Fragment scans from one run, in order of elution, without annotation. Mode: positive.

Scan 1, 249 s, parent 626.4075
89.0640 11
102.0709 3
133.0918 18
151.0459 27
177.1190 9
337.1205 4
479.0081 4
540.0317 4
541.0361 10
559.0388 5
622.0510 4
623.0568 100
623.3596 4
624.0594 25

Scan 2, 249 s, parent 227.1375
79.0584 12
81.0731 14
93.0746 26
95.0527 17
95.0889 24
105.0384 100
107.0914 40
123.0843 14
135.1234 19
145.1063 24
149.0663 89
150.0685 11
163.1183 26
215.0322 19

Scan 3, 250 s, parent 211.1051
77.0427 6
95.0534 10
105.0385 100
106.0417 7
149.0660 41
150.0686 3

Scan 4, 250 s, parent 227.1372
79.0588 5
95.0550 10
95.0901 9
105.0385 100
106.0427 7
109.0691 7
115.0607 5
119.0541 15
133.1054 6
145.1076 6
149.0661 69
150.0702 13
163.1210 7
215.0339 12

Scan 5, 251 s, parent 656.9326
87.0501 6
89.0650 19
124.0881 9
133.0910 49
146.0994 8
177.1193 22
181.0573 100
182.0626 9
199.0701 8
221.1468 8
339.1200 7
557.2469 6
654.3917 8
655.3770 6

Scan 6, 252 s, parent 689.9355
89.0641 69
124.0851 17
131.0746 11
133.0915 100
144.0836 33
146.1010 9
155.1043 15
166.0971 11
177.1196 47
221.1475 15
349.1761 11
349.2068 13
351.2296 12
375.1927 13

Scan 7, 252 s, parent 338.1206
105.0376 75
109.0709 25
149.0668 58
179.0079 25
197.0213 44
207.1108 42
208.1030 25
215.0326 100
230.0811 28
285.0751 25
335.1994 37
336.1723 26
336.2018 52
338.1182 75

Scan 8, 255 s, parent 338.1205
95.0904 18
105.0370 24
149.0679 29
160.9959 15
179.0117 23
197.0203 28
215.0283 42
230.0778 23
289.1099 24
295.2163 18
335.1964 43
336.1994 100
336.2622 16
338.1185 20

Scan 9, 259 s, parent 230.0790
77.0426 10
95.0522 6
105.0374 100
106.0402 7
149.0649 67
150.0676 6
160.9978 6
179.0094 15
197.0195 10
215.0321 23

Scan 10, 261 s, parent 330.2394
105.0371 30
125.0648 17
127.1171 6
149.0652 100
149.1020 3
150.0679 5
163.1177 5
181.1282 5
191.1139 10
209.1246 35
210.1279 3
215.0289 3
277.1897 3
295.2020 3

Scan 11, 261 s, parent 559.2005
89.0632 11
102.0709 7
133.0901 12
177.1185 8
263.0896 50
264.0946 11
281.1017 52
282.1046 7
291.0842 22
309.0978 100
310.1008 17
351.1538 20
426.1602 93
427.1620 22

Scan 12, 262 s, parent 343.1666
93.0734 7
95.0524 10
105.0374 90
105.0748 8
106.0421 10
107.0892 10
125.1029 11
131.0901 14
149.0640 8
149.1019 21
163.0816 100
165.1320 7
197.0212 7
215.0292 8

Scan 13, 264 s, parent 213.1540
77.0420 8
91.0583 3
93.0731 3
95.0526 11
99.0477 4
105.0378 100
105.0732 5
106.0407 5
107.0890 10
119.0894 4
133.1068 5
135.1212 9
149.0648 40
150.0676 6

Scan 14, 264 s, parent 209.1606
77.0417 6
93.0736 4
95.0530 9
105.0379 100
105.0739 4
106.0423 4
107.0904 6
109.0798 3
119.0892 3
133.1046 4
135.1219 11
149.0652 46
152.1364 16
165.1443 4

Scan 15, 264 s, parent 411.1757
95.0542 15
105.0393 15
107.0890 8
131.0891 39
132.0967 7
149.1016 80
231.1059 17
233.0846 7
291.1287 51
351.1100 9
351.1527 100
352.1528 15
409.2645 29
411.1754 85

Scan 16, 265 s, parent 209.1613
77.0421 8
91.0576 5
93.0752 4
95.0527 13
105.0379 100
105.0750 3
106.0435 3
107.0892 3
119.0899 4
133.1064 5
135.1222 5
149.0651 51
150.0676 2
152.1358 7

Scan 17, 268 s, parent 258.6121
95.0533 6
105.0374 100
106.0391 7
160.9986 7
163.0811 35
164.0846 6
179.0082 13
197.0188 20
215.0293 29
216.0339 3

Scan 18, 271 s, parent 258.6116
95.0519 4
105.0373 100
106.0411 9
160.9977 10
163.0807 35
164.0845 5
179.0072 19
191.0664 2
197.0189 34
198.0229 3
211.0349 4
215.0297 50
216.0327 4
233.0407 3

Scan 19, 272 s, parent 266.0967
95.0519 9
105.0377 100
130.9834 13
132.9784 7
148.9940 20
150.9891 78
163.0807 17
169.0001 38
191.0215 11
209.0332 30
212.9913 16
231.0004 6
235.0125 8
253.0235 33

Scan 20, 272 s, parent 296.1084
93.0710 5
95.0539 8
95.0908 6
105.0374 100
109.0693 8
149.0634 11
151.0806 7
163.0814 86
179.0083 23
197.0206 16
215.0301 31
233.0393 5
277.2370 8
294.1872 7

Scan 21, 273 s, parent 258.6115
77.0424 3
95.0529 6
105.0375 100
106.0407 11
160.9966 12
163.0812 32
164.0843 5
179.0078 29
197.0187 46
198.0228 5
211.0344 5
215.0299 66
216.0323 6
233.0410 4

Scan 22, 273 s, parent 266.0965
77.0410 6
95.0532 9
105.0376 100
130.9830 8
132.9779 7
148.9953 15
150.9893 61
163.0809 14
169.0003 36
191.0220 14
209.0326 30
212.9911 15
231.0007 6
253.0236 22

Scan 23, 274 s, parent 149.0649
77.0420 27
95.0531 37
105.0399 100
106.0425 12
149.0646 16

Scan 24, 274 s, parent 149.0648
77.0415 26
95.0517 38
96.0542 3
105.0404 100
106.0425 7
149.0643 20

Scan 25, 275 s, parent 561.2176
179.0069 11
197.0183 24
215.0287 36
255.0614 7
261.1176 8
277.0854 5
295.0941 30
313.1069 40
314.1108 5
321.1768 6
323.0906 100
324.0934 21
341.1014 72
342.1036 12

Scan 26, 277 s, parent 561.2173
179.0076 13
197.0183 21
215.0294 35
255.0627 8
261.1177 6
277.0837 7
295.0945 43
296.0976 6
313.1052 55
314.1098 7
323.0905 100
324.0941 19
341.1017 80
342.1042 11

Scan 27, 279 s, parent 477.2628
105.0369 20
117.0950 9
163.0804 100
164.0838 11
239.1348 31
240.1394 4

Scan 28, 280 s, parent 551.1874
105.0373 14
163.0804 83
179.0079 16
197.0176 37
215.0284 42
239.1351 25
261.1169 21
295.0945 67
313.0629 20
313.1054 100
313.2056 17
331.0718 81
333.0696 30
549.3177 15

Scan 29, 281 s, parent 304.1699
105.0368 54
160.9952 19
179.0063 37
191.0643 16
197.0175 82
209.0749 17
215.0292 100
217.0811 14
229.0810 25
231.0971 24
247.0915 50
269.1146 44
271.1322 17
287.1233 45

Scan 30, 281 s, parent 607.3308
247.0936 6
261.1154 4
269.1143 5
287.1243 5
351.1941 9
352.1974 3
365.1436 5
366.1479 6
369.2050 48
370.2091 8
387.2157 100
388.2199 17
389.2245 4
607.3306 6

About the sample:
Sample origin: Homo sapiens
Instrument: maXis
Preparation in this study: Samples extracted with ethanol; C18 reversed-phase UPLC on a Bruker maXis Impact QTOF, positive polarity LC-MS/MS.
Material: oral cavity swab
Method: C18 RP-UPLC maXis Impact positive mode
Clinical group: healthy late preterm infant
MassIVE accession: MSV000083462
